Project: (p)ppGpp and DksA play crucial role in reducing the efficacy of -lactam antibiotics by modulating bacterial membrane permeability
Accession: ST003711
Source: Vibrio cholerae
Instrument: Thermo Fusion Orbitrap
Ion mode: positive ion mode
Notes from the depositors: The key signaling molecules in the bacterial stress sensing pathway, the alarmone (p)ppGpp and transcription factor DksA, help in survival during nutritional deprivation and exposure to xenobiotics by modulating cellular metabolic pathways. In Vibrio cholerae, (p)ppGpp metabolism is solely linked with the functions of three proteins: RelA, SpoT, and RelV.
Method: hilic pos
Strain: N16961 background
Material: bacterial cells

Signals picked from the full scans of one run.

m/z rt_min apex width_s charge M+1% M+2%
271.8062 1.64 7.6e3 12 - - -
261.0736 1.64 7.3e3 7 - - -
291.7748 1.64 7.2e3 11 - - -
634.4185 1.64 6.8e3 11 - - -
883.4601 1.64 6.4e3 12 - - -
186.8283 1.66 3.6e4 19 - - -
867.3715 1.66 2.5e4 18 1 38 -
300.1037 1.66 1.0e4 21 - - -
269.0996 1.66 8.3e3 32 - - -
866.5253 1.66 7.9e3 14 - - -
901.4317 1.66 7.6e3 12 - - -
402.2125 1.66 6.7e3 18 - - -
80.0207 1.66 6.5e3 14 - - -
885.4575 1.66 6.4e3 14 - - -
484.2543 1.69 3.6e4 46 - - -
817.7140 1.69 3.5e4 7 - - -
192.1595 1.69 3.4e4 21 - - -
96.9219 1.69 2.4e4 23 - - -
819.7110 1.69 2.3e4 9 - - -
297.0584 1.69 1.9e4 32 - - -
838.6437 1.69 1.8e4 11 - - -
822.6694 1.69 1.7e4 5 - - -
176.0377 1.69 1.6e4 32 - - -
843.5988 1.69 1.5e4 9 - - -
859.5731 1.69 1.5e4 7 - - -
821.7086 1.69 1.5e4 7 - - -
126.0663 1.69 1.4e4 12 - - -
836.6464 1.69 1.3e4 9 - - -
861.5700 1.69 1.2e4 16 - - -
841.6016 1.69 1.2e4 7 - - -
294.1197 1.69 1.1e4 16 - - -
882.4994 1.69 1.1e4 14 - - -
857.5757 1.69 9.7e3 16 - - -
880.5019 1.69 8.8e3 14 - - -
98.9190 1.69 8.2e3 19 - - -
297.2402 1.69 7.6e3 23 - - -
775.8553 1.72 7.2e4 7 - - -
777.8525 1.72 6.2e4 9 - - -
773.8580 1.72 6.2e4 7 - - -
796.7846 1.72 3.5e4 7 - - -
779.8493 1.72 3.4e4 9 - - -
798.7817 1.72 3.3e4 7 - - -
794.7873 1.72 3.1e4 7 - - -
771.8607 1.72 2.7e4 7 - - -
815.7165 1.72 2.2e4 9 - - -
800.7788 1.72 2.0e4 7 - - -
840.6406 1.72 1.7e4 9 - - -
781.8468 1.72 1.6e4 9 - - -
285.0983 1.72 1.6e4 19 - - -
778.8140 1.72 1.4e4 7 - - -
314.0919 1.72 8.8e3 18 - - -
108.0558 1.72 7.5e3 7 - - -
756.9228 1.75 8.7e4 9 - - -
752.9286 1.75 8.4e4 9 - - -
758.9200 1.75 4.9e4 9 - - -
750.9316 1.75 4.2e4 9 - - -
122.0813 1.75 3.2e4 37 - - -
288.2897 1.75 2.6e4 12 - - -
362.3266 1.75 2.5e4 11 - - -
760.9170 1.75 2.3e4 11 - - -
349.0546 1.75 1.9e4 11 - - -
738.9518 1.75 1.9e4 7 - - -
571.9913 1.75 1.8e4 5 - - -
314.3417 1.75 1.5e4 18 - - -
575.9854 1.75 1.3e4 25 1 48 -
298.1425 1.75 1.3e4 23 - - -
663.4541 1.75 1.2e4 27 - - -
340.1254 1.75 7.0e3 9 - - -
215.1254 1.75 7.0e3 21 - - -
564.3381 1.75 6.7e3 28 - - -
300.2898 1.75 6.3e3 9 - - -
358.9799 1.78 8.8e4 84 - - -
127.0503 1.78 3.3e4 9 - - -
734.9927 1.78 2.2e4 39 - - -
120.0656 1.78 2.1e4 12 - - -
273.0713 1.78 1.7e4 11 - - -
274.5412 1.78 1.5e4 9 - - -
485.2576 1.78 1.2e4 32 - - -
154.0863 1.78 1.0e4 21 - - -
71.0857 1.78 6.7e3 23 - - -
107.0704 1.78 6.0e3 25 - - -
90.0551 1.81 9.8e4 12 - - -
343.2956 1.81 4.0e4 11 1 18 -
286.3105 1.81 3.8e4 14 1 21 -
127.0867 1.81 1.8e4 16 - - -
94.0323 1.81 1.5e4 11 - - -
259.0927 1.81 1.2e4 7 - - -
247.2400 1.81 1.1e4 18 - - -
730.9991 1.81 9.8e3 37 - - -
534.2912 1.81 8.1e3 25 - - -
274.2225 1.81 7.9e3 7 - - -
436.2543 1.81 7.0e3 26 - - -
137.0459 1.84 7.8e4 25 - - -
364.2611 1.84 2.1e4 11 - - -
156.9840 1.84 1.7e4 42 - - -
158.0812 1.84 1.0e4 12 - - -
220.2171 1.84 9.7e3 32 - - -
334.2953 1.84 7.7e3 12 - - -
758.2219 1.84 6.4e3 34 - - -
194.0698 1.87 8.8e3 7 - - -
376.3424 1.87 8.2e3 12 - - -
170.0812 1.90 7.3e4 16 - - -
718.0221 1.90 2.3e4 40 - - -
176.0917 1.90 1.6e4 12 - - -
214.1550 1.90 1.5e4 16 - - -
167.0816 1.90 1.1e4 16 - - -
274.2014 1.90 9.3e3 14 - - -
180.0689 1.90 8.5e3 14 - - -
177.0659 1.90 6.9e3 7 - - -
312.0960 1.90 6.8e3 11 - - -
123.0918 1.90 6.3e3 55 - - -
739.9876 1.93 7.3e4 40 - - -
728.0052 1.93 3.9e4 40 - - -
741.9843 1.93 2.5e4 39 - - -
362.9739 1.93 2.3e4 40 - - -
232.2272 1.93 1.3e4 19 - - -
113.0347 1.93 1.1e4 19 - - -
148.0969 1.93 1.1e4 12 - - -
152.0706 1.93 8.4e3 9 - - -
517.9896 1.93 6.5e3 35 - - -
743.9820 1.93 6.5e3 32 - - -
724.5298 1.96 3.2e4 37 1 61 58
303.9793 1.96 1.5e4 37 - - -
720.5361 1.96 1.2e4 32 - - -
272.2949 1.96 1.1e4 16 - - -
313.2738 1.96 8.0e3 16 - - -
99.0806 1.96 6.9e3 40 - - -
139.0503 1.99 5.8e4 32 - - -
147.0765 1.99 2.5e4 14 - - -
721.5341 1.99 1.8e4 35 - - -
482.3243 1.99 1.7e4 9 - - -
494.3242 1.99 1.6e4 11 - - -
519.9866 1.99 9.3e3 33 - - -
163.1230 1.99 9.0e3 9 - - -
252.9732 1.99 6.8e3 32 - - -
360.9774 2.02 5.5e4 54 - - -
356.9826 2.02 2.1e4 39 - - -
311.2581 2.02 2.0e4 12 - - -
264.1079 2.02 1.5e4 23 - - -
326.3782 2.02 1.1e4 7 - - -
430.0170 2.02 7.6e3 32 - - -
219.2086 2.02 6.5e3 12 - - -
161.0921 2.05 7.5e4 16 1 8 -
564.5220 2.05 4.4e4 33 - - -
562.5250 2.05 4.2e4 35 - - -
561.5265 2.05 4.2e4 37 - - -
518.2647 2.05 2.9e4 14 1 25 -
720.0190 2.05 1.9e4 40 - - -
722.0162 2.05 1.5e4 35 - - -
523.5620 2.05 8.2e3 19 - - -
678.9967 2.05 7.7e3 33 - - -
198.0642 2.05 7.0e3 23 - - -
351.5107 2.05 7.0e3 28 - - -
492.2488 2.08 4.6e4 14 - - -
723.5319 2.08 3.1e4 37 - - -
144.0656 2.08 3.1e4 16 - - -
246.0973 2.08 2.5e4 21 - - -
436.2824 2.08 1.6e4 11 - - -
349.5135 2.08 1.4e4 30 - - -
108.9931 2.08 1.2e4 37 - - -
526.5574 2.08 1.1e4 25 - - -
429.0185 2.08 1.1e4 32 - - -
183.0347 2.08 9.6e3 25 - - -
332.2182 2.08 5.9e3 7 - - -
121.0397 2.11 3.4e4 28 - - -
884.5382 2.11 3.0e4 30 - - -
819.0738 2.11 2.9e4 25 - - -
500.0547 2.11 1.8e4 25 - - -
307.9735 2.11 1.6e4 37 - - -
483.0203 2.11 1.1e4 26 - - -
285.2425 2.11 7.7e3 12 - - -
290.0025 2.11 6.6e3 30 - - -
447.0521 2.14 3.9e4 21 - - -
363.5534 2.14 3.2e4 23 - - -
722.5330 2.14 3.0e4 37 - - -
714.5635 2.14 2.3e4 18 - - -
560.5279 2.14 1.9e4 37 - - -
712.5675 2.14 1.6e4 23 - - -
881.5432 2.14 1.5e4 35 - - -
886.5358 2.14 1.5e4 35 - - -
722.0516 2.14 1.3e4 25 - - -
983.0763 2.14 1.3e4 25 1 88 -
871.5765 2.14 1.3e4 21 - - -
727.5259 2.14 1.1e4 32 - - -
348.5151 2.14 1.1e4 37 - - -
482.0217 2.14 1.0e4 28 - - -
350.5121 2.14 1.0e4 35 - - -
411.9830 2.14 8.8e3 35 - - -
927.0782 2.14 7.7e3 21 - - -
167.0928 2.14 7.6e3 10 - - -
559.5294 2.14 7.4e3 32 - - -
70.0653 2.14 6.6e3 19 - - -
217.1071 2.14 6.0e3 12 - - -
660.0637 2.16 8.1e4 28 1 12 -
563.5235 2.16 5.0e4 37 - - -
244.2635 2.16 3.3e4 26 1 18 -
664.0575 2.16 3.3e4 26 - - -
979.0815 2.16 1.8e4 26 - - -
140.0819 2.16 1.5e4 12 - - -
872.5761 2.16 1.4e4 25 - - -
978.0835 2.16 1.4e4 28 - - -
192.1747 2.16 1.2e4 14 - - -
714.0296 2.16 1.2e4 37 - - -
199.9699 2.16 1.0e4 37 - - -
977.0852 2.16 1.0e4 17 - - -
827.0617 2.16 8.0e3 10 - - -
888.5325 2.16 7.5e3 30 - - -
236.0379 2.16 7.1e3 19 - - -
485.0176 2.16 7.1e3 12 - - -
396.0458 2.16 6.2e3 18 - - -
614.5301 2.16 6.1e3 12 - - -
418.5537 2.19 5.2e4 19 - - -
495.0629 2.19 4.1e4 26 - - -
392.0520 2.19 4.0e4 25 - - -
71.0372 2.19 3.2e4 25 - - -
420.5507 2.19 3.1e4 25 - - -
565.5207 2.19 2.9e4 32 1 47 -
505.0481 2.19 2.3e4 25 - - -
305.9764 2.19 2.1e4 39 - - -
882.5416 2.19 2.1e4 33 - - -
548.0661 2.19 2.0e4 25 - - -
424.2459 2.19 2.0e4 21 - - -
310.5502 2.19 1.8e4 21 - - -
666.0543 2.19 1.3e4 26 - - -
73.0343 2.19 1.2e4 25 - - -
476.5495 2.19 1.0e4 14 - - -
376.0153 2.19 8.6e3 32 - - -
870.5788 2.19 7.6e3 16 - - -
420.3192 2.19 6.1e3 10 - - -
365.5504 2.22 7.1e4 21 - - -
364.5520 2.22 5.8e4 23 - - -
366.5490 2.22 5.8e4 21 - - -
472.5555 2.22 5.4e4 23 - - -
419.5522 2.22 5.2e4 23 - - -
608.0590 2.22 4.2e4 23 - - -
549.0647 2.22 4.1e4 25 - - -
417.5552 2.22 3.8e4 21 - - -
470.5585 2.22 3.4e4 23 - - -
980.0806 2.22 2.9e4 21 1 77 76
553.5574 2.22 2.8e4 23 - - -
341.0454 2.22 2.7e4 23 - - -
397.0447 2.22 2.5e4 25 - - -
311.5487 2.22 2.5e4 23 - - -
554.5557 2.22 2.3e4 19 - - -
823.0675 2.22 1.9e4 21 - - -
469.5599 2.22 1.7e4 12 - - -
475.5511 2.22 1.6e4 21 - - -
368.5461 2.22 1.6e4 25 - - -
525.5586 2.22 1.3e4 25 - - -
314.5444 2.22 9.8e3 14 - - -
362.5550 2.22 9.8e3 14 - - -
815.0792 2.22 9.7e3 23 - - -
524.5602 2.22 8.8e3 25 - - -
402.5168 2.22 7.4e3 18 - - -
403.5154 2.22 6.3e3 16 - - -
269.2112 2.22 6.2e3 14 - - -
872.0764 2.25 9.6e4 25 - - -
395.0477 2.25 8.5e4 25 - - -
658.0667 2.25 8.5e4 26 1 9 -
871.0779 2.25 7.5e4 25 - - -
389.0565 2.25 6.6e4 25 - - -
230.0468 2.25 6.2e4 25 - - -
339.0486 2.25 6.1e4 21 - - -
723.0521 2.25 5.9e4 26 - - -
662.0606 2.25 5.7e4 28 - - -
442.0598 2.25 5.7e4 25 1 20 -
603.0664 2.25 5.1e4 25 - - -
473.5540 2.25 4.7e4 23 - - -
344.0415 2.25 4.6e4 25 - - -
471.5570 2.25 4.4e4 25 - - -
88.0637 2.25 4.3e4 26 - - -
870.0797 2.25 4.2e4 25 - - -
337.0517 2.25 4.0e4 25 - - -
367.5475 2.25 3.5e4 21 - - -
604.0650 2.25 3.5e4 23 - - -
394.0490 2.25 2.7e4 18 - - -
474.5526 2.25 2.7e4 21 - - -
312.5472 2.25 2.6e4 23 - - -
821.0703 2.25 2.5e4 26 - - -
196.0671 2.25 2.5e4 19 - - -
883.5400 2.25 2.4e4 37 - - -
194.0701 2.25 2.3e4 25 - - -
552.5588 2.25 2.1e4 25 - - -
421.5493 2.25 2.0e4 19 - - -
713.5662 2.25 1.9e4 21 - - -
551.5602 2.25 1.9e4 19 - - -
390.0549 2.25 1.9e4 19 - - -
873.5746 2.25 1.8e4 23 - - -
90.0608 2.25 1.7e4 25 - - -
874.5732 2.25 1.6e4 28 - - -
416.5567 2.25 1.6e4 18 - - -
876.5694 2.25 1.5e4 14 1 61 -
286.0440 2.25 1.4e4 26 - - -
555.5544 2.25 1.4e4 26 - - -
281.1384 2.25 1.3e4 16 - - -
249.0704 2.25 1.3e4 23 - - -
601.0691 2.25 1.2e4 26 - - -
711.5685 2.25 1.2e4 25 - - -
452.0450 2.25 1.2e4 25 - - -
654.0733 2.25 1.2e4 26 - - -
550.5618 2.25 1.2e4 21 - - -
887.5338 2.25 1.1e4 33 - - -
288.0411 2.25 9.7e3 23 - - -
825.0638 2.25 9.6e3 25 - - -
484.0189 2.25 9.1e3 33 - - -
105.0902 2.25 8.9e3 25 - - -
247.0734 2.25 8.3e3 30 - - -
375.0168 2.25 7.9e3 19 - - -
346.0386 2.25 7.2e3 16 - - -
985.0731 2.25 6.9e3 14 - - -
250.9761 2.25 6.4e3 19 - - -
345.0028 2.25 5.9e3 25 - - -
181.0376 2.28 8.2e4 25 - - -
232.0438 2.28 7.6e4 25 - - -
609.0575 2.28 6.4e4 25 1 24 33
656.0697 2.28 4.8e4 25 - - -
234.0409 2.28 4.0e4 25 - - -
558.0515 2.28 2.4e4 25 - - -
869.0808 2.28 2.0e4 19 - - -
291.0382 2.28 1.6e4 28 - - -
875.5715 2.28 1.6e4 19 - - -
817.0769 2.28 1.6e4 25 - - -
313.5458 2.28 1.4e4 23 - - -
91.9665 2.28 1.3e4 39 - - -
527.5559 2.28 1.2e4 9 - - -
197.9729 2.28 1.1e4 39 - - -
725.0499 2.28 1.1e4 26 - - -
617.5253 2.28 1.1e4 33 - - -
615.5284 2.28 9.7e3 33 - - -
616.5270 2.28 9.1e3 33 - - -
710.5707 2.28 8.4e3 18 - - -
251.0674 2.28 8.2e3 14 - - -
284.0473 2.28 7.7e3 25 - - -
456.5188 2.28 7.0e3 28 - - -
724.0137 2.28 6.4e3 37 - - -
613.0520 2.28 6.3e3 23 - - -
885.5367 2.31 2.2e4 33 - - -
413.9801 2.31 9.2e3 37 - - -
680.9938 2.31 6.9e3 33 - - -
716.0256 2.34 2.4e4 39 - - -
346.2338 2.34 2.1e4 9 - - -
102.0551 2.34 2.1e4 9 - - -
173.0921 2.34 1.9e4 21 - - -
84.0445 2.34 1.6e4 7 - - -
331.2229 2.34 1.6e4 7 - - -
738.9876 2.34 1.1e4 37 - - -
128.0707 2.34 8.7e3 9 - - -
276.2535 2.34 6.2e3 14 - - -
756.9227 2.37 8.6e4 9 - - -
758.9199 2.37 5.3e4 9 - - -
360.2017 2.37 5.2e4 9 - - -
212.0778 2.37 5.0e4 9 - - -
750.9315 2.37 3.7e4 7 - - -
235.1190 2.37 3.3e4 9 - - -
316.2231 2.37 2.7e4 14 - - -
760.9172 2.37 2.4e4 7 - - -
398.1307 2.37 2.3e4 12 - - -
126.0662 2.37 1.7e4 7 - - -
127.0503 2.37 1.2e4 18 - - -
356.3524 2.37 1.1e4 35 - - -
754.9257 2.40 1.0e5 9 - - -
752.9285 2.40 9.1e4 7 - - -
775.8550 2.40 8.9e4 7 - - -
152.0567 2.40 8.0e4 28 - - -
777.8522 2.40 7.4e4 7 - - -
796.7844 2.40 7.0e4 5 - - -
773.8579 2.40 6.6e4 7 - - -
798.7815 2.40 4.9e4 7 - - -
817.7139 2.40 3.7e4 5 - - -
819.7107 2.40 3.6e4 5 - - -
815.7164 2.40 3.6e4 5 - - -
771.8604 2.40 3.1e4 5 - - -
143.0816 2.40 3.0e4 16 - - -
178.9507 2.40 2.6e4 7 - - -
111.0554 2.40 2.1e4 35 - - -
216.1594 2.40 1.9e4 19 - - -
326.0376 2.40 1.7e4 16 - - -
216.2322 2.40 1.5e4 9 - - -
441.3071 2.40 1.5e4 9 - - -
297.2174 2.40 1.2e4 19 - - -
72.0809 2.40 1.0e4 67 - - -
320.2877 2.40 9.0e3 77 - - -
183.1128 2.40 8.7e3 23 - - -
716.5226 2.40 8.6e3 40 - - -
247.2268 2.40 8.3e3 33 - - -
284.3312 2.43 8.8e4 9 1 17 -
290.2690 2.43 7.3e4 11 1 21 -
460.2694 2.43 5.2e4 5 - - -
125.0364 2.43 4.5e4 7 - - -
137.0589 2.43 4.4e4 12 - - -
550.2661 2.43 3.7e4 5 - - -
119.0605 2.43 3.3e4 7 - - -
340.1633 2.43 2.4e4 9 - - -
150.0775 2.43 1.9e4 11 - - -
298.0969 2.43 1.7e4 16 - - -
384.1626 2.43 1.4e4 21 - - -
248.7814 2.43 1.3e4 30 - - -
318.3004 2.43 1.1e4 21 - - -
398.6442 2.43 1.1e4 7 - - -
230.2479 2.43 9.9e3 7 - - -
